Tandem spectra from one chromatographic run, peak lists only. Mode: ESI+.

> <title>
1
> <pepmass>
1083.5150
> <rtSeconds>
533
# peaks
• 743.5683 : 100.00
• 744.5762 : 53.61
• 684.4937 : 38.53
• 685.5052 : 22.96
• 744.4954 : 18.29
• 553.3922 : 14.58
• 745.5540 : 13.54
• 184.0751 : 13.46
• 811.5855 : 11.25
• 812.5224 : 10.54
• 560.4680 : 9.83
• 811.5124 : 7.87
• 684.4260 : 7.48
• 812.4762 : 7.35
• 743.2423 : 6.51
• 561.5067 : 5.86
• 742.5326 : 5.86
• 226.9565 : 5.59
• 813.4934 : 5.59
• 553.3309 : 5.33
• 813.5350 : 5.21
• 686.4114 : 5.08
• 745.4752 : 5.01
• 126.0694 : 4.75
• 558.5052 : 4.75
• 430.9225 : 4.62
• 656.4111 : 4.49
• 232.0803 : 4.36
$$$$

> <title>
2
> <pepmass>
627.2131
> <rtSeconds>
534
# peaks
• 301.1404 : 100.00
• 560.2527 : 24.58
• 349.0551 : 15.58
• 625.1766 : 14.38
• 302.1400 : 14.31
• 561.2653 : 10.58
• 216.9262 : 9.01
• 301.0624 : 7.38
• 158.9697 : 6.34
• 571.3737 : 6.26
• 179.1191 : 6.04
• 303.1410 : 5.96
• 562.5118 : 5.66
• 165.0757 : 5.44
• 310.3243 : 5.44
• 505.2352 : 5.44
• 560.4994 : 5.29
• 184.0597 : 5.22
• 625.1384 : 5.22
• 569.3530 : 5.07
• 238.9012 : 4.99
$$$$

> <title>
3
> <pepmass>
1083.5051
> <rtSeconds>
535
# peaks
• 743.5634 : 100.00
• 744.5670 : 52.54
• 684.4736 : 22.25
• 560.4944 : 13.32
• 226.9507 : 12.88
• 811.5493 : 10.64
• 184.0770 : 10.47
• 685.5012 : 9.43
• 812.5235 : 8.00
• 412.8620 : 5.76
• 745.5876 : 5.65
• 743.4148 : 5.15
• 813.4835 : 5.10
• 741.5330 : 4.93
• 811.4791 : 4.77
• 943.7277 : 4.77
• 506.9425 : 4.50
• 608.8540 : 4.33
• 560.2729 : 4.28
• 743.3214 : 4.28
• 404.8980 : 4.17
• 531.1737 : 4.06
• 744.4072 : 4.00
$$$$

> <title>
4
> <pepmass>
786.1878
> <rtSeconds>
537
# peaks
• 783.1852 : 100.00
• 784.1834 : 71.58
• 184.0716 : 67.04
• 782.1913 : 40.26
• 786.1801 : 14.09
• 185.0724 : 5.38
• 784.0401 : 4.87
$$$$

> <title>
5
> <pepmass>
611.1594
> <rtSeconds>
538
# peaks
• 611.1622 : 100.00
• 200.9520 : 11.41
• 184.0729 : 3.91
• 544.2751 : 2.38
• 546.2514 : 2.26
• 149.1023 : 1.78
• 201.9578 : 1.69
• 270.9816 : 1.69
• 609.4116 : 1.69
• 340.3550 : 1.59
• 104.1050 : 1.54
• 184.0299 : 1.47
• 287.1556 : 1.47
• 311.2962 : 1.26
• 121.0927 : 1.16
• 256.1465 : 1.16
• 228.9481 : 1.14
• 150.1072 : 1.12
• 301.1112 : 1.12
• 566.5202 : 1.12
$$$$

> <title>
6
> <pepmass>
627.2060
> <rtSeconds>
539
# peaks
• 301.1404 : 100.00
• 560.2554 : 25.90
• 624.4781 : 18.70
• 627.2120 : 14.95
• 561.2682 : 11.91
• 302.1508 : 11.77
• 624.6166 : 11.49
• 341.3664 : 11.15
• 349.0508 : 10.46
• 200.9549 : 9.63
• 311.2965 : 9.48
• 560.2084 : 8.45
• 625.6228 : 8.45
• 340.3338 : 7.41
• 284.0373 : 6.72
• 158.9599 : 6.37
• 286.1111 : 6.37
• 216.9272 : 6.23
• 151.0736 : 6.16
• 352.9037 : 5.75
• 561.5137 : 5.61
• 570.4254 : 5.54
• 245.0677 : 5.47
• 560.4756 : 5.40
• 304.2627 : 5.33
• 561.3931 : 5.12
• 251.1146 : 4.99
• 318.1883 : 4.99
• 476.3718 : 4.99
• 562.2900 : 4.85
$$$$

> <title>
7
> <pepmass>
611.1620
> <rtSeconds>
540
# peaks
• 611.1652 : 100.00
• 200.9546 : 67.53
• 184.0766 : 16.81
• 283.2611 : 11.57
• 544.2639 : 9.17
• 543.1099 : 8.37
• 226.9494 : 8.01
• 216.9390 : 7.71
• 270.9837 : 7.21
• 544.2222 : 7.21
• 336.9265 : 6.84
• 158.9591 : 6.40
• 544.3152 : 5.39
• 149.0936 : 5.24
• 544.1478 : 5.24
• 300.0667 : 5.17
$$$$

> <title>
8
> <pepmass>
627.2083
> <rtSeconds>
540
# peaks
• 301.1410 : 100.00
• 560.2649 : 30.52
• 302.1424 : 26.73
• 340.3529 : 22.12
• 226.9502 : 20.56
• 216.9257 : 19.13
• 349.0615 : 15.50
• 311.2917 : 14.94
• 624.6200 : 11.45
• 561.2686 : 9.17
• 624.5097 : 8.89
• 625.2992 : 8.75
• 301.0912 : 7.97
• 342.3611 : 7.47
• 625.6179 : 7.04
• 624.4226 : 6.76
• 301.0630 : 5.69
• 341.3560 : 5.40
• 200.9447 : 5.26
• 286.9897 : 4.98
• 353.9110 : 4.98
• 142.9312 : 4.91
• 560.4721 : 4.91
• 562.2594 : 4.91
• 562.5025 : 4.91
• 128.9349 : 4.84
• 354.8946 : 4.84
• 104.1135 : 4.76
• 392.9606 : 4.76
$$$$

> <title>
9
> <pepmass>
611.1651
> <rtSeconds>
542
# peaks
• 611.1630 : 100.00
• 200.9545 : 71.00
• 184.0788 : 16.39
• 202.9596 : 13.95
• 283.2669 : 8.12
• 164.9215 : 6.35
• 544.2952 : 5.91
• 135.0016 : 5.69
• 310.9362 : 5.69
• 150.0432 : 5.39
• 609.4307 : 5.39
• 543.0943 : 5.17
• 608.1725 : 5.10
• 608.6751 : 5.02
• 136.0512 : 4.95
• 158.9692 : 4.95
$$$$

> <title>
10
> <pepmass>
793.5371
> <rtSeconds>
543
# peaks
• 666.4857 : 100.00
• 542.4935 : 73.05
• 184.0769 : 38.67
• 667.4955 : 36.08
• 146.9859 : 34.16
• 725.5511 : 30.79
• 726.5521 : 30.79
• 666.4022 : 27.00
• 226.9569 : 21.55
• 164.0129 : 20.74
• 543.4946 : 17.44
• 649.5043 : 12.87
• 216.9216 : 12.62
• 727.5521 : 12.62
• 158.9623 : 12.06
• 668.4919 : 11.10
• 666.3476 : 10.93
• 200.9521 : 10.69
• 791.5608 : 10.53
• 185.0734 : 10.45
• 462.2752 : 8.84
• 684.4882 : 8.84
• 669.4788 : 8.12
• 120.9727 : 7.71
• 158.9059 : 7.56
• 542.3642 : 7.40
• 544.4956 : 7.32
• 793.5267 : 7.23
• 791.1332 : 7.15
• 352.8947 : 6.99
• 747.4973 : 6.92
• 650.5159 : 6.67
• 473.3351 : 6.59
• 182.8934 : 6.43
• 184.0514 : 6.11
• 664.4802 : 6.11
$$$$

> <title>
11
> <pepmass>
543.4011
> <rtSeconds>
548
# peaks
• 543.4022 : 100.00
• 200.9558 : 14.90
• 187.0359 : 7.36
• 256.2664 : 6.35
• 235.0957 : 5.40
• 510.4047 : 4.29
• 467.3448 : 3.99
• 165.0879 : 2.80
• 217.0764 : 2.71
• 270.9783 : 2.65
• 159.0352 : 2.41
• 284.2899 : 2.24
• 441.2744 : 2.24
• 525.3959 : 2.21
• 453.3340 : 2.18
• 468.2800 : 2.18
• 525.3589 : 2.12
• 201.0484 : 2.06
• 283.2799 : 2.03
• 112.1162 : 2.00
$$$$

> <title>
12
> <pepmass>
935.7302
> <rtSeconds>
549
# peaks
• 847.6353 : 100.00
• 935.7270 : 64.60
• 848.6298 : 61.23
• 335.2133 : 37.82
• 917.7167 : 35.79
• 918.7296 : 24.41
• 684.4883 : 23.80
• 849.6434 : 22.72
• 919.7383 : 18.23
• 795.6146 : 17.08
• 743.5702 : 14.61
• 247.1317 : 14.06
• 567.4013 : 13.68
• 933.2285 : 13.09
• 601.5076 : 12.54
• 725.5493 : 12.32
• 226.9450 : 12.26
• 933.6961 : 11.49
• 317.2097 : 11.38
• 487.3803 : 11.27
• 655.4777 : 11.16
• 744.5688 : 11.16
• 819.6403 : 10.62
• 848.5483 : 10.62
• 597.4189 : 10.35
• 653.4835 : 9.91
• 560.5137 : 9.80
• 653.4282 : 9.52
• 623.5073 : 8.54
• 796.6082 : 8.43
• 336.2250 : 8.15
• 146.9786 : 7.88
• 682.4905 : 7.82
• 819.5815 : 7.71
• 846.6229 : 7.45
• 639.4160 : 7.34
$$$$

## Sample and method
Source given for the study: animalia
Instrument: maXis
Preparation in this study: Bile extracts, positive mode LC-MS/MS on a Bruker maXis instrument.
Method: positive mode LC-MS/MS, maXis
Material: bile
Title: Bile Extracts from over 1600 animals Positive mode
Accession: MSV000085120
